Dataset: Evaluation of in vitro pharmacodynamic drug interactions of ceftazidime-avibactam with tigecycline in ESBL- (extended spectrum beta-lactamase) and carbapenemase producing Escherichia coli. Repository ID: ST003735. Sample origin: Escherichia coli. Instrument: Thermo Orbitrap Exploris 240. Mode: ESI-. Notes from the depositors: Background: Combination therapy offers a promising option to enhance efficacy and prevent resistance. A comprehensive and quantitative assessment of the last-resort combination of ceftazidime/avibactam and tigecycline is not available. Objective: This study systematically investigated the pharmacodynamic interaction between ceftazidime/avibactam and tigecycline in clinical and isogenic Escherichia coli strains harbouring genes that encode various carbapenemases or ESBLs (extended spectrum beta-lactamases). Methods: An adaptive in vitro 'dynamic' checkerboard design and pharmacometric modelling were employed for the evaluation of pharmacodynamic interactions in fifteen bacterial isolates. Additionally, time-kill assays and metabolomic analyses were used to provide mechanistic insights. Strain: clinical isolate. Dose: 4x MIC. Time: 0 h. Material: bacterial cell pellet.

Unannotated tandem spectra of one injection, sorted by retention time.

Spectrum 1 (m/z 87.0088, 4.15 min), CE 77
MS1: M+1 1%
87.009:999 87.046:192

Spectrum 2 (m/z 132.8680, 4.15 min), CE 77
132.868:999 65.015:44 61.502:33 97.782:31 74.642:30

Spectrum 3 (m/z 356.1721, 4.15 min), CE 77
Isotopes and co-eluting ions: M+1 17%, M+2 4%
147.599:999 138.537:974 108.698:950 79.779:859 55.158:832 127.734:819 95.587:818 69.788:799 91.339:797 201.826:791 75.282:770 83.896:717

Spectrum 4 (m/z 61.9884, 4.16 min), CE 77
61.988:999 45.994:63

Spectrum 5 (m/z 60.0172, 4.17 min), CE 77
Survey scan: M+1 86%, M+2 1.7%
60.017:999

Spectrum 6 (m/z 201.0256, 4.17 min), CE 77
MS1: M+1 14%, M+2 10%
59.014:999 109.912:109 157.035:96 115.917:91

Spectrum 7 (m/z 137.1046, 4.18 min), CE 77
137.105:999 93.046:32 75.912:16

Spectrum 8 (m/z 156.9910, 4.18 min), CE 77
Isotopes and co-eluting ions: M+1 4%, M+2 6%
59.014:999 147.110:80

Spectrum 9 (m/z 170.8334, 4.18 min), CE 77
170.834:999 64.005:734 74.924:645 73.023:626 55.946:590

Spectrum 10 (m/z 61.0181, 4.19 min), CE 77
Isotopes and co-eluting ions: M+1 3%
61.018:999

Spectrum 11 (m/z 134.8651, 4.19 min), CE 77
134.866:999 99.926:39 116.934:25

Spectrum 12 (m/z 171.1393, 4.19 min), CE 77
171.140:999 171.069:581 171.103:458 170.833:410

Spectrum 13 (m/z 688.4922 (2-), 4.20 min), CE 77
253.217:999 255.233:326 452.278:36 253.183:32 281.249:31

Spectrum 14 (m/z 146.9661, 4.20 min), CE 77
61.988:999 71.050:216 128.915:33

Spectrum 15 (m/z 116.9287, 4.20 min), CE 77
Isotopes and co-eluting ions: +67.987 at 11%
116.928:999 99.926:450 73.030:109 71.050:84

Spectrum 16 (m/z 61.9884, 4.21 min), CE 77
61.988:999 45.994:71

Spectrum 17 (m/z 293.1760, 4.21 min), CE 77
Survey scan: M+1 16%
221.155:999 236.105:562 220.147:550 71.014:72 293.179:58 192.117:54 96.960:52

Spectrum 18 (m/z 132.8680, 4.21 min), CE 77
132.868:999 68.997:33 58.015:32 40.925:30

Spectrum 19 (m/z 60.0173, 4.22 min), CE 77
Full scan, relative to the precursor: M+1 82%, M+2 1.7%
60.017:999 59.014:6

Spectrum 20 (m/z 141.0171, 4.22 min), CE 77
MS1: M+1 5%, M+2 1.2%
59.014:999

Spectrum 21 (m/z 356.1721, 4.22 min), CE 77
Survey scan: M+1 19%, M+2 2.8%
107.351:999 112.527:851 263.660:773

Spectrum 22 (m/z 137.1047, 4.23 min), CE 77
137.105:999 94.980:23 93.046:21 47.974:12

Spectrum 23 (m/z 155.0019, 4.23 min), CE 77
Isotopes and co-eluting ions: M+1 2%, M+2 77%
122.189:999

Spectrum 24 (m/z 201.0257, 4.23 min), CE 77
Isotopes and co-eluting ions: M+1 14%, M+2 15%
59.014:999 201.024:91 94.968:82 184.159:72

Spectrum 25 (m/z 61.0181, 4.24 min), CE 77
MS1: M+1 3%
61.018:999

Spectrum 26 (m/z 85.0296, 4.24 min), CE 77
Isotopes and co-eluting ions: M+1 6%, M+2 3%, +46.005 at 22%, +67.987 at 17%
85.030:999 56.373:478

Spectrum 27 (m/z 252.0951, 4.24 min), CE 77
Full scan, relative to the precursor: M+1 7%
170.093:999 153.066:394 72.009:353 164.091:265

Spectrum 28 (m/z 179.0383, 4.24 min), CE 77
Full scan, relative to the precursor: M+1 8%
44.850:999 50.359:876 47.866:859 49.770:850 45.578:791

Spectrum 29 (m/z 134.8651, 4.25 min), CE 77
134.866:999 99.926:35 88.065:33

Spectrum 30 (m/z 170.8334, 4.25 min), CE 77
170.835:999 154.069:905

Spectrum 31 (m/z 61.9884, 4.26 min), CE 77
61.988:999 45.994:69

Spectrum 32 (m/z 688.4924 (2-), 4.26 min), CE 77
253.217:999 255.232:354 281.248:43 196.038:38 452.280:33

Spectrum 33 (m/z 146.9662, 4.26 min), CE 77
61.988:999 71.050:159 48.987:48 70.075:46

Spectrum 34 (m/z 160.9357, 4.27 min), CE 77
116.929:999 41.297:223 48.209:202 117.943:201 114.387:194 160.937:188 91.391:183 91.667:169 91.383:162

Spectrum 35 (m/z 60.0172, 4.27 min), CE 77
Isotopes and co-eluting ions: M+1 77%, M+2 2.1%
60.017:999

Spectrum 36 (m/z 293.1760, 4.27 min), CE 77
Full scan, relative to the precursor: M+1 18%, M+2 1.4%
221.155:999 236.105:592 220.146:527 192.116:96 293.179:55 71.014:49 148.053:30

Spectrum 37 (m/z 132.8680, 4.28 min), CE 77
132.868:999 65.015:43 99.622:35 65.812:33 45.250:32 46.669:32 63.170:31 123.057:31 117.170:30

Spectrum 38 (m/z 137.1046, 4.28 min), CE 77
137.105:999 93.046:19 94.980:16

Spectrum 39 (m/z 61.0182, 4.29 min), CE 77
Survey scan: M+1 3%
61.018:999

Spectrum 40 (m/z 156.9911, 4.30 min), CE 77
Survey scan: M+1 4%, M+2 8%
59.014:999 110.241:137 128.732:118 149.642:117 56.363:108 64.846:97

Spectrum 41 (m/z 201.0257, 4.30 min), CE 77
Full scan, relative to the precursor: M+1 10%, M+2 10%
59.014:999 201.026:109 187.872:93 64.016:74

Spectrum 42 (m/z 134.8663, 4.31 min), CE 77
134.866:999 127.096:38 102.924:30 62.970:29

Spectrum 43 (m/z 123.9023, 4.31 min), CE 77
123.902:999 41.015:332 66.010:153 68.001:130

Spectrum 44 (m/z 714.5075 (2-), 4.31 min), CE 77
253.217:999 281.249:602 380.589:55 391.050:53 553.892:53 372.883:52 335.908:50 159.462:48 206.318:47 192.031:46

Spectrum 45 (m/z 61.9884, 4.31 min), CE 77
61.988:999 45.994:83

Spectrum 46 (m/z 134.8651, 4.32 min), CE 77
134.866:999 99.926:30 40.011:24 93.928:23

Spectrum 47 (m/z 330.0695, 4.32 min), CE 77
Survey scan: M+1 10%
61.989:999 287.169:459 169.476:443 55.329:441 93.238:380

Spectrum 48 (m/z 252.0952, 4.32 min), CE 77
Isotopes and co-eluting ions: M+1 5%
170.093:999 153.066:784 115.005:238 50.000:234

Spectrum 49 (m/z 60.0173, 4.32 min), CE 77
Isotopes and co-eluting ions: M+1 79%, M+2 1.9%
60.017:999

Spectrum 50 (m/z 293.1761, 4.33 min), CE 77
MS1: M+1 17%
221.155:999 220.147:551 236.106:550 192.116:75 71.014:65 293.180:50 96.960:36 193.159:31

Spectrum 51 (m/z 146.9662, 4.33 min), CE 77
61.988:999 71.051:161 59.883:42 52.153:38

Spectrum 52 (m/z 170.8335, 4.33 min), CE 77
154.069:999 90.947:510 92.083:506 45.004:494

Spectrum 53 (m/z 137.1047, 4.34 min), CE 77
137.105:999 93.046:28 94.981:14 92.921:13

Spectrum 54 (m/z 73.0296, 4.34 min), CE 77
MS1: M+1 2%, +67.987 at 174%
73.030:999 53.290:34

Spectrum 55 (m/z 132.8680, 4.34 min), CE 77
132.868:999 41.536:34 51.479:29 52.670:28 121.315:28 45.216:27 43.662:25 43.646:24 44.664:24 53.446:23

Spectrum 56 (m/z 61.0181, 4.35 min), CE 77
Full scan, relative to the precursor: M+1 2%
61.018:999

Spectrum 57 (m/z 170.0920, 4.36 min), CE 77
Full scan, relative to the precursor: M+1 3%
153.066:999 170.092:702 72.009:400 97.076:77 109.076:52

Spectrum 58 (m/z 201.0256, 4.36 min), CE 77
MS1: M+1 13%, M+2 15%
59.014:999 45.697:62 68.504:57

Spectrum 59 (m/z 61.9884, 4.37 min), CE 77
61.988:999 45.994:77

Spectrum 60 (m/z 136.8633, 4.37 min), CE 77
136.863:999 93.046:330 95.097:81 72.937:78

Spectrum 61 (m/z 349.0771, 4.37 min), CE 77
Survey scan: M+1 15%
135.032:999 267.075:585 153.105:175 265.885:169

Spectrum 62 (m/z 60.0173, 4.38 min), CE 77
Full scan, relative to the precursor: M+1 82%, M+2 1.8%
60.017:999 59.985:6

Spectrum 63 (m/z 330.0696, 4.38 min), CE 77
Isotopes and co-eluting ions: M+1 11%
61.988:999 170.092:369 137.106:359 222.869:336 83.886:284

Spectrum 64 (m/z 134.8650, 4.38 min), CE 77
134.866:999 42.365:28 58.110:26 50.867:26

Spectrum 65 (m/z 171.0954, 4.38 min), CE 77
154.069:999 165.881:339

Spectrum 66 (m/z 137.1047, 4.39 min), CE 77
137.105:999 93.046:58 114.903:14

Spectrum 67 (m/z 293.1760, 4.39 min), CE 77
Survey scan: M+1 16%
221.155:999 236.106:639 220.148:536 71.014:58 192.117:54 293.179:51 96.960:41 193.160:37

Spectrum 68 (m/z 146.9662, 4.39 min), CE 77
61.988:999 71.050:261 49.934:48

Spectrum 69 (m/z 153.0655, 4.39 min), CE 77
109.029:999 71.415:837 44.734:726

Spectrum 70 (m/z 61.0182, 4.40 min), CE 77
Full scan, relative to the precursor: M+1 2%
61.018:999

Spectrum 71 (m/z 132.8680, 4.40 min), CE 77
132.868:999 60.456:31 57.025:30 67.681:26 46.683:23 40.343:23 42.102:23 41.560:21 61.160:21

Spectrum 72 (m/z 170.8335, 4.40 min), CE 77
170.834:999 154.069:958 84.971:495

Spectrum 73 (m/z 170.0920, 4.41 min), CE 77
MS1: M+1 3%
153.065:999 170.092:726 72.009:441 97.076:70 109.076:61

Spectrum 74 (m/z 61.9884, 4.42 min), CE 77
61.988:999 45.994:71
